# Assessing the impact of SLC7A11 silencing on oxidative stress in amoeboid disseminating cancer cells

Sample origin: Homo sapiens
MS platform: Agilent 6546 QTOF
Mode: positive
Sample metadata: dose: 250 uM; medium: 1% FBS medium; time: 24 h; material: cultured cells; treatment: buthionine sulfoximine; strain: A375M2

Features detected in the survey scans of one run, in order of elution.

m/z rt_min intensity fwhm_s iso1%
653.924 18.95 1.1e4 23 -
407.358 18.95 6.2e3 5 -
413.191 18.97 3.0e4 5 31
675.937 18.97 1.2e4 39 -
385.377 18.97 1.1e4 10 -
541.391 18.98 1.9e4 6 40
579.347 18.98 1.5e4 6 39
388.385 18.98 9.1e3 10 -
557.409 18.98 6.4e3 23 -
119.085 19.00 2.8e4 5 -
547.248 19.00 8.3e3 4 -
528.304 19.00 7.7e3 5 -
387.089 19.00 7.4e3 5 -
1205.715 19.00 6.3e3 28 66
556.367 19.00 6.2e3 75 -
363.155 19.02 1.2e4 5 -
885.519 19.02 9.5e3 5 68
614.352 19.02 8.5e3 26 52
1244.784 19.02 7.1e3 29 -
1200.759 19.02 6.7e3 27 71
497.365 19.03 2.0e4 6 33
269.136 19.03 1.9e4 6 -
535.321 19.03 1.6e4 6 41
237.111 19.03 1.4e4 6 -
209.116 19.03 1.4e4 6 -
456.233 19.05 4.1e4 5 24
509.232 19.07 4.3e4 7 27
504.277 19.07 1.7e4 7 39
251.124 19.07 6.7e3 6 -
589.861 19.07 6.1e3 26 -
435.170 19.08 1.6e4 6 -
369.382 19.08 1.2e4 13 -
569.380 19.08 1.2e4 11 -
226.950 19.08 1.2e4 100 -
1156.732 19.08 6.5e3 24 59
453.340 19.10 3.2e4 5 25
491.295 19.10 1.3e4 6 33
265.177 19.10 6.9e3 8 -
293.172 19.10 6.4e3 13 -
265.179 19.12 6.6e3 16 -
447.269 19.13 1.0e4 7 -
556.454 19.15 2.2e4 6 41
327.076 19.15 1.2e4 6 -
200.200 19.15 9.3e3 6 -
459.352 19.15 7.4e3 5 -
313.233 19.17 8.6e3 7 -
760.577 19.17 7.4e3 52 -
133.085 19.17 6.9e3 21 -
403.243 19.17 6.5e3 6 -
539.315 19.17 6.2e3 7 -
207.116 19.18 1.1e4 5 -
241.175 19.18 7.5e3 6 -
338.288 19.20 2.8e4 6 28
277.236 19.20 2.4e4 6 20
255.191 19.20 1.3e4 6 -
151.095 19.20 8.2e3 6 -
421.253 19.20 6.7e3 9 -
560.467 19.22 9.4e3 32 -
195.121 19.22 9.1e3 9 -
388.358 19.22 7.8e3 29 35
359.217 19.22 6.4e3 9 -
556.366 19.22 5.8e3 28 -
534.439 19.23 1.4e4 30 -
324.193 19.23 1.2e4 5 -
353.191 19.25 5.8e3 15 -
592.336 19.27 5.9e3 44 -
400.377 19.28 2.2e4 5 32
571.360 19.28 1.0e4 70 -
600.479 19.30 1.3e4 5 -
225.147 19.30 9.8e3 55 -
465.243 19.30 9.2e3 5 -
584.470 19.30 8.9e3 31 -
211.960 19.30 6.4e3 9 -
655.027 19.32 4.4e4 5 29
116.052 19.32 2.9e4 8 -
362.972 19.32 2.1e4 7 16
590.453 19.32 1.3e4 52 -
534.437 19.32 1.0e4 36 -
659.020 19.32 9.3e3 5 -
279.230 19.32 7.2e3 14 -
627.337 19.32 6.7e3 5 -
616.458 19.33 8.6e3 18 53
297.240 19.33 7.3e3 8 -
843.362 19.33 6.7e3 6 -
451.228 19.35 1.5e4 5 26
576.462 19.35 1.4e4 41 46
641.311 19.35 1.2e4 14 42
329.212 19.35 9.2e3 42 -
429.245 19.35 6.6e3 4 -
446.272 19.35 6.2e3 5 -
381.143 19.38 6.8e3 9 -
327.155 19.40 2.1e4 10 -
444.402 19.40 1.7e4 6 31
572.433 19.40 9.8e3 17 59
267.170 19.42 2.7e4 6 18
865.536 19.42 1.8e4 6 67
329.151 19.42 1.7e4 4 26
211.108 19.42 1.5e4 6 -
131.048 19.42 9.5e3 4 -
103.053 19.42 8.8e3 4 -
